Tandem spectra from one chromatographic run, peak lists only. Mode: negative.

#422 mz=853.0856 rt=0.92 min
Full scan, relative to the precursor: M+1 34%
215.146 100
853.088 93
556.849 10
82.966 9
140.819 9
213.014 8
345.111 8
139.119 8

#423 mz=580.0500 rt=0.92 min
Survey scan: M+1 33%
580.050 100
367.035 10
560.043 2
559.034 2
60.924 2
301.704 2
491.052 1
81.022 1

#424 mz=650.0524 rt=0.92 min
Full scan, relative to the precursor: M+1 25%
650.051 100
215.956 33
213.014 18
435.025 13
436.028 7
215.931 7
367.019 6
528.614 4
348.015 4
541.016 4
164.952 4
250.021 4

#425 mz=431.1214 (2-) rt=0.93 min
231.075 100
199.038 68
173.058 43
411.008 32
217.337 22
217.363 21
152.996 16
431.119 14
162.838 13
187.099 12
390.986 10
60.635 10
60.638 9
160.841 9
231.012 9
301.656 9
412.019 8
391.319 8
210.250 7
72.209 6

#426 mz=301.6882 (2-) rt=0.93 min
263.889 100
217.332 76
265.888 70
221.843 46
262.883 24
60.634 23
248.865 19
65.526 16
223.839 16
112.985 16
265.925 15
104.567 15
127.603 15
65.719 14
52.816 11

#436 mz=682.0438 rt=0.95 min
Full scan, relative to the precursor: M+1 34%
453.033 100
682.044 48
213.014 40
143.011 21
60.924 11
650.056 7
469.335 5
239.011 5
245.920 5
508.721 4

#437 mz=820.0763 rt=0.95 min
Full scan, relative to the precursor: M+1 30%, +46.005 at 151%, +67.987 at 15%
820.075 100
60.922 36
727.306 17
96.991 12
84.038 12
154.814 12
272.090 12

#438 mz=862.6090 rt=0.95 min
213.015 100
60.920 100
702.771 64
543.213 38
333.210 38
283.989 37

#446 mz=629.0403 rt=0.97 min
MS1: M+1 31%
629.040 100
218.089 7
609.033 2
147.950 2
57.075 2
432.022 2
64.059 1

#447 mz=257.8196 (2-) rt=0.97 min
221.843 100
219.846 46

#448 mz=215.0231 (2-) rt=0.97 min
125.872 100
157.863 28
126.880 8
122.893 6
194.987 5
219.084 5
170.870 4

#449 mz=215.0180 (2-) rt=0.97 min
125.872 100
157.863 29
186.897 5
126.880 5
122.893 5
218.131 5
194.986 4

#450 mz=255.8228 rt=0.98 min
219.846 100

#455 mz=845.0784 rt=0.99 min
215.930 100
215.904 76
845.083 46
301.702 34
170.995 18
67.921 18
754.473 17
78.087 16

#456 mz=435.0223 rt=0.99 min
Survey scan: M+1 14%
435.023 100
215.909 4
347.010 3
327.007 3
415.015 2
215.878 1
215.943 1
301.703 1
152.995 1
395.010 1
186.943 1
400.978 1
342.252 1
367.019 1
60.922 1
60.926 1
215.968 1
58.905 1
142.846 1

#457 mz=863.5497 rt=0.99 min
213.014 100
269.855 82
324.322 75

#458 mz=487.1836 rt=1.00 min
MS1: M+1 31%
259.107 100
73.040 68
487.184 66
60.924 24
380.078 9
377.203 8

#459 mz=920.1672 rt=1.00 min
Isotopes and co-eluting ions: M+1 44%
702.922 100
617.097 51
330.183 43
121.957 42
460.342 41
136.931 39
89.910 38
99.069 37

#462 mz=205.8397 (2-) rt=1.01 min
125.872 100
160.842 30
157.863 28
161.849 27
205.840 4

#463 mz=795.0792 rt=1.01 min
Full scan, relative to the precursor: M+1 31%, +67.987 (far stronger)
795.074 100
60.922 41
502.554 22
600.241 22
134.871 22
60.918 22
347.212 20

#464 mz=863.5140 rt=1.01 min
218.043 100
213.015 57
218.068 56
435.028 42

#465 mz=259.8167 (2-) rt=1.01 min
221.842 100
223.839 64
218.658 6

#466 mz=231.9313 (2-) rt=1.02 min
127.870 100
175.942 55
99.925 53
181.897 43
115.920 36
187.942 29
159.860 27
204.883 27
143.952 27
134.047 25
186.934 24
100.933 21
218.652 20
129.935 20
116.928 19
142.943 19
134.864 15
132.867 14
144.922 13
128.877 12
186.874 10
84.938 8

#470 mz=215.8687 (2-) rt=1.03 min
125.872 100
157.863 31
126.880 8

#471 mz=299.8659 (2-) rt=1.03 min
263.890 100
261.893 47
221.842 47
112.985 35
262.882 25
219.845 24
248.867 20
260.885 15
217.348 13
301.659 11
246.869 11
127.870 10
217.382 9
68.995 8
228.903 5
267.281 4
212.890 4
293.423 4
67.101 4
63.051 4

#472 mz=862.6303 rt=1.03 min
60.923 100
213.015 81
702.118 67
702.232 64
445.482 62
353.053 56
401.052 55
135.017 54
567.711 53
807.587 50

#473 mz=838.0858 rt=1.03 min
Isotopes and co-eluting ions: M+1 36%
301.704 100
838.082 96
60.923 60
702.635 59
148.879 34
60.926 31
742.072 30
233.969 30
356.091 30
183.782 29

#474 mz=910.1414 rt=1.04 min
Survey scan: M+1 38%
702.719 100
301.711 83
745.409 69
726.852 64
243.999 60
137.079 56
270.789 55
69.997 54

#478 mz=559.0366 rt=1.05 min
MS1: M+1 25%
559.036 100
539.026 3
114.009 2
135.845 2
439.773 2
58.049 2
69.103 2

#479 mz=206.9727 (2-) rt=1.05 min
162.982 100
118.992 47
127.870 44
206.972 29
125.872 25
163.846 20
162.839 17
159.860 14
157.862 6
75.002 4

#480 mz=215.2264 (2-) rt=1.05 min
125.872 100
157.863 32
126.880 6
122.893 5

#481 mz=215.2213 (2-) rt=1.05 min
125.872 100
157.863 30
126.880 8
122.893 6
194.987 5

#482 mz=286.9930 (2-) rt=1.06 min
286.993 100
266.986 17
217.559 14
236.996 8
60.624 5
64.543 3
170.893 2
127.929 2
77.168 2
112.262 2
127.739 2
140.609 2

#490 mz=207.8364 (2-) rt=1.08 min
127.870 100
125.872 50
162.839 45
163.846 37
159.860 29
157.863 15
96.959 9

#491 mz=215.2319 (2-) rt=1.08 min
125.872 100
157.863 31
126.880 7
170.870 5

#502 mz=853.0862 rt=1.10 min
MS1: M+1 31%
853.089 100
60.923 33
301.706 26
701.182 23
213.015 17
508.179 12
125.166 12

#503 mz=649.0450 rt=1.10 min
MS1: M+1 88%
649.046 100
435.023 20
629.038 4
213.015 3
435.085 2
327.005 1
586.476 1
310.331 1
84.875 1
100.005 1

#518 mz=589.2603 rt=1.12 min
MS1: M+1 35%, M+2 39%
531.301 100
589.259 19
215.106 8
96.959 5

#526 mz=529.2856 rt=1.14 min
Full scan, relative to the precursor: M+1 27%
529.285 100
96.959 11
217.808 2
217.782 1
472.673 1
267.074 1

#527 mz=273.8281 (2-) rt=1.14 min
179.840 100
112.985 23
273.828 14
144.871 9
68.995 8
238.858 5
160.842 5

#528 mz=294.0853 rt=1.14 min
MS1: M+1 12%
234.063 100
178.037 35
294.085 29
206.068 23
59.013 16
192.041 6
207.040 6
216.053 5
164.046 5
150.042 5

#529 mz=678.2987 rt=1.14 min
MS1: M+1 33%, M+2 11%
531.300 100
124.007 9
678.296 7
96.959 6
217.009 4

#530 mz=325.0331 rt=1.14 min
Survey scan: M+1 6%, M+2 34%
267.074 100
135.031 74
325.032 4

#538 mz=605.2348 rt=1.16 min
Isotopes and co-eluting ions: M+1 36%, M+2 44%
531.300 100
605.229 5
96.959 5
529.286 5

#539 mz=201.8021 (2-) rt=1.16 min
107.049 100
106.042 71
157.134 42
220.059 40
215.102 37
72.008 23
88.039 21
130.086 18
124.007 16
126.002 15
215.075 12
158.137 8
118.050 8
87.055 7
128.034 7
87.008 6
60.896 6
108.020 6
74.024 5
138.031 5
132.066 5
120.904 5

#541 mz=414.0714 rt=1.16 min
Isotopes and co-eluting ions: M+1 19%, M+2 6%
267.074 100
124.007 87
135.030 71
414.070 5
79.956 4

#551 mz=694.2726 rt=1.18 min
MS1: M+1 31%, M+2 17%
531.301 100
215.042 8
124.007 7
96.959 7

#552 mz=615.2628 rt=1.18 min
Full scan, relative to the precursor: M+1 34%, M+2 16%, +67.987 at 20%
531.301 100
215.151 10
96.959 4

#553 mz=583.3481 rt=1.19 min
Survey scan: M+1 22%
583.348 100
285.157 47
130.087 40
243.146 22
270.219 17
371.231 8
172.108 7
327.239 7
129.066 6
267.073 6
73.040 5
124.007 5
199.182 5
99.008 5
228.136 5
87.055 5
243.172 5
137.071 4
208.110 4
210.124 4
225.135 4
515.299 4

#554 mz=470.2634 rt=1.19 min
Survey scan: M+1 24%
470.261 100
130.087 43
228.135 34
210.125 25
214.156 19
201.125 14
186.124 13
267.074 12
157.134 10
135.031 8
129.066 8
313.224 7
384.263 6
285.156 6
115.087 6
258.147 5
183.113 5
243.147 4
87.055 4
169.097 4
88.039 4
145.097 3

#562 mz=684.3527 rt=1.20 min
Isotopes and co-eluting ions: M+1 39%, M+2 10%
531.301 100
532.306 11
215.007 9
215.032 8
684.356 6
96.959 5

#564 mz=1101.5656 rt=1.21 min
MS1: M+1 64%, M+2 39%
531.301 100
1101.565 5

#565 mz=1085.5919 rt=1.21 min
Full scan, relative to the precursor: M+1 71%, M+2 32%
531.301 100
1085.590 13

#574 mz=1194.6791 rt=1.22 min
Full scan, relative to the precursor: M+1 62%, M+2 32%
531.301 100

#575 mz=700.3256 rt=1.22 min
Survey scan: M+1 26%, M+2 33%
531.301 100
532.303 11
96.959 5

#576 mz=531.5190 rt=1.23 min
96.959 100
60.925 15

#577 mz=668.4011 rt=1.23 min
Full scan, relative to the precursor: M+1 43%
668.401 100
469.279 63
200.141 57
183.114 56
532.303 49
285.157 48
257.162 45
239.151 33
98.024 28
456.281 28
129.066 25
243.147 25
210.125 24
129.103 18
228.135 16
186.125 16
399.262 16
87.055 16
252.207 14
60.930 13
165.103 12
323.244 10

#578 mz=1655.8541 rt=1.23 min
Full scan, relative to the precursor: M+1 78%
531.301 100
1085.591 16

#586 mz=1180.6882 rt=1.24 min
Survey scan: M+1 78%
531.301 100

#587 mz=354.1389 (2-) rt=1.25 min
246.150 100
354.139 96

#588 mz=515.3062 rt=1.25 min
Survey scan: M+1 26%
515.305 100
96.959 6
215.507 5
60.801 1

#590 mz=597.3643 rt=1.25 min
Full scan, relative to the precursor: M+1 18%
356.194 100
597.364 64
144.077 53
215.090 50
87.055 40
228.135 39
210.125 28
529.287 22
140.071 21
186.124 19
109.040 18
252.208 18
314.183 17
243.147 17
129.066 17
225.161 16
225.136 14
208.135 10
385.248 9
296.173 9
309.231 8
338.184 7

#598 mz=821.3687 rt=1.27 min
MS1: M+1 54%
531.300 100
267.074 11
821.361 9
112.985 9
96.959 7
135.031 6
553.280 5
68.995 4

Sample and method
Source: Danio rerio
Instrument: Thermo Q Exactive HF-X Orbitrap
Material: muscle
Genotype: wild type
Method: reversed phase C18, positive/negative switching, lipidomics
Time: 4 weeks
Run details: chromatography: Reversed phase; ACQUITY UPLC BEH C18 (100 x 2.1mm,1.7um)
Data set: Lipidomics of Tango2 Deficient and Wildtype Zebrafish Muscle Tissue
